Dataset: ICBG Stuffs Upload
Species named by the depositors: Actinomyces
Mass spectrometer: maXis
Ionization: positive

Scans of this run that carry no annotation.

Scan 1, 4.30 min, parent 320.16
109.99  26%,
112.01  30%,
124.01  38%,
126.02  30%,
137.99  36%,
139.01  33%,
148.03  28%,
151.02  25%,
154.03  24%,
156.00  53%,
156.03  31%,
160.03  24%,
165.03  42%,
166.04  35%,
168.03  29%,
168.07  32%,
169.03  24%,
174.00  38%,
183.04  27%,
186.08  29%,
191.05  25%,
193.06  68%,
195.07  44%,
211.08  92%,
221.06  68%,
223.08  27%,
229.09  30%,
236.06  29%,
239.07  72%,
240.07  28%,
241.08  27%,
255.07  30%,
257.08  100%,
266.12  24%,
267.06  40%,
275.09  48%

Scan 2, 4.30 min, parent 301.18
47.40  11%,
48.66  9%,
54.86  11%,
65.98  9%,
68.25  12%,
92.27  9%,
96.09  9%,
100.04  44%,
101.63  9%,
102.09  100%,
103.09  13%,
110.06  10%,
110.10  10%,
112.04  21%,
112.08  17%,
114.07  11%,
116.05  9%,
117.30  9%,
120.09  18%,
122.10  9%,
128.07  33%,
133.30  10%,
137.11  22%,
138.09  19%,
139.09  13%,
140.07  12%,
154.09  24%,
161.56  11%,
165.10  14%,
168.10  41%,
183.11  10%,
184.10  25%,
198.88  9%,
201.12  20%,
221.93  12%,
243.13  11%

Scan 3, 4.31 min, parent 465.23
120.08  6%,
143.13  6%,
152.07  7%,
155.06  6%,
162.11  8%,
167.05  7%,
177.10  7%,
182.06  8%,
183.11  18%,
185.13  7%,
196.10  7%,
215.14  6%,
227.09  6%,
234.76  10%,
242.20  8%,
249.58  7%,
265.10  7%,
268.07  7%,
273.60  7%,
278.11  6%,
283.12  7%,
284.59  7%,
296.11  9%,
305.12  10%,
316.15  8%,
335.16  13%,
352.06  7%,
352.80  10%,
362.17  11%,
371.17  7%,
391.19  6%,
392.12  7%,
409.43  8%,
412.66  7%,
426.32  6%,
465.23  100%

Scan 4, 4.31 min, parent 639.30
100.07  23%,
173.08  21%,
193.07  33%,
199.08  23%,
202.28  32%,
208.07  21%,
211.14  26%,
227.11  29%,
239.07  100%,
241.09  33%,
247.10  21%,
257.08  93%,
258.09  37%,
261.12  24%,
267.10  23%,
275.10  31%,
281.07  22%,
306.06  23%,
310.14  39%,
313.16  24%,
318.16  21%,
320.16  23%,
351.12  26%,
359.17  25%,
364.17  23%,
366.08  22%,
369.12  24%,
397.18  23%,
421.18  30%,
557.93  26%,
568.94  30%,
595.58  24%,
607.31  24%,
637.34  27%,
639.31  62%,
639.35  22%

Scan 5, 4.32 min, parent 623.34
106.06  3%,
123.00  3%,
123.09  2%,
179.11  2%,
205.10  2%,
208.09  2%,
223.10  8%,
225.12  2%,
237.12  2%,
239.07  1%,
257.08  2%,
261.12  2%,
279.13  2%,
279.21  2%,
305.19  2%,
320.16  2%,
322.17  2%,
323.12  3%,
323.21  10%,
324.21  2%,
351.20  2%,
361.22  3%,
377.22  2%,
379.23  3%,
405.21  2%,
423.22  12%,
424.22  2%,
425.23  1%,
479.33  2%,
523.32  6%,
524.32  2%,
579.35  5%,
580.35  2%,
589.33  2%,
605.32  2%,
623.34  100%

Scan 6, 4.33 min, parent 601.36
100.04  10%,
101.05  2%,
102.09  18%,
112.04  5%,
122.09  3%,
137.07  2%,
137.11  7%,
138.09  15%,
140.07  3%,
142.08  2%,
154.09  14%,
156.10  2%,
165.10  21%,
166.09  12%,
168.10  5%,
169.10  2%,
183.11  29%,
184.10  20%,
185.10  2%,
201.12  100%,
202.12  10%,
203.13  2%,
219.14  5%,
237.12  3%,
239.14  2%,
283.13  15%,
284.13  7%,
301.14  9%,
302.15  2%,
319.23  3%,
383.22  3%,
401.24  47%,
402.25  10%,
403.24  3%,
583.35  3%,
601.35  10%

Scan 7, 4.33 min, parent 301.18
54.39  7%,
59.56  8%,
63.54  8%,
69.24  8%,
74.49  7%,
79.42  7%,
84.83  7%,
100.04  38%,
102.09  100%,
103.10  9%,
108.08  7%,
110.10  8%,
112.04  17%,
120.08  22%,
120.10  7%,
121.07  7%,
122.10  8%,
125.07  7%,
128.07  13%,
128.57  9%,
134.94  7%,
136.07  10%,
137.10  18%,
138.09  35%,
140.07  17%,
141.07  7%,
142.07  12%,
154.08  10%,
155.12  7%,
156.09  9%,
156.12  12%,
165.10  14%,
168.10  17%,
184.09  29%,
199.11  8%,
201.12  28%

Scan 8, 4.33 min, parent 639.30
120.49  25%,
124.09  26%,
130.07  25%,
137.73  25%,
152.03  29%,
166.11  29%,
169.14  26%,
171.11  26%,
183.11  26%,
195.08  60%,
205.10  26%,
211.08  38%,
212.10  25%,
214.09  26%,
225.09  25%,
235.10  28%,
239.07  54%,
257.08  100%,
258.09  25%,
259.09  30%,
277.08  36%,
305.63  26%,
313.11  31%,
348.64  29%,
357.08  30%,
357.14  26%,
366.14  41%,
371.08  26%,
421.18  36%,
439.18  25%,
482.28  30%,
512.72  27%,
522.99  40%,
597.78  28%,
620.83  32%,
639.31  47%

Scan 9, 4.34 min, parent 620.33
106.06  17%,
122.05  14%,
123.01  13%,
166.09  11%,
207.11  15%,
221.12  11%,
223.10  49%,
224.11  18%,
225.13  11%,
239.11  11%,
252.13  11%,
278.14  11%,
279.13  11%,
279.21  21%,
306.18  11%,
307.19  11%,
320.16  17%,
320.66  18%,
321.16  11%,
323.12  13%,
323.21  100%,
325.21  14%,
357.10  10%,
361.22  14%,
366.16  12%,
379.24  12%,
405.21  10%,
423.22  47%,
424.23  20%,
451.19  11%,
479.34  14%,
523.32  36%,
524.32  12%,
577.33  12%,
579.35  11%,
605.33  11%

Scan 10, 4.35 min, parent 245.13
89.30  9%,
97.07  11%,
98.06  22%,
102.04  22%,
103.06  18%,
109.52  10%,
110.95  17%,
111.07  16%,
119.07  16%,
120.08  33%,
121.08  14%,
126.07  15%,
137.07  11%,
144.91  17%,
152.95  15%,
153.07  28%,
153.84  22%,
154.07  100%,
155.07  16%,
155.35  10%,
156.07  18%,
158.93  17%,
160.11  14%,
170.09  18%,
170.32  14%,
172.11  30%,
173.13  19%,
179.39  18%,
184.09  18%,
185.90  12%,
197.06  19%,
199.07  13%,
199.92  20%,
217.13  15%,
228.10  15%,
230.93  15%

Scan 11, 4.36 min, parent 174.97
45.93  19%,
67.06  23%,
77.58  28%,
81.61  16%,
89.95  34%,
101.54  13%,
106.96  26%,
115.97  28%,
116.93  19%,
122.95  33%,
124.97  12%,
131.99  23%,
133.97  31%,
134.95  55%,
136.94  30%,
138.95  27%,
139.95  47%,
144.17  20%,
156.96  19%,
156.97  75%,
157.03  8%,
157.13  7%,
157.96  35%,
158.98  17%,
163.96  34%,
174.97  100%,
175.06  6%

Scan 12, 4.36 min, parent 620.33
53.15  39%,
115.57  71%,
123.00  43%,
125.08  39%,
161.04  37%,
191.57  37%,
195.07  52%,
241.12  39%,
242.11  38%,
251.62  43%,
252.11  43%,
258.16  44%,
285.19  39%,
304.16  37%,
308.20  43%,
310.17  38%,
316.07  39%,
323.20  40%,
327.18  39%,
348.17  38%,
372.66  38%,
390.16  39%,
392.84  41%,
399.11  43%,
406.22  64%,
423.23  100%,
466.31  37%,
479.33  41%,
491.69  42%,
523.33  39%,
532.27  38%,
571.26  40%,
579.35  43%,
600.34  39%,
605.31  40%,
606.32  43%
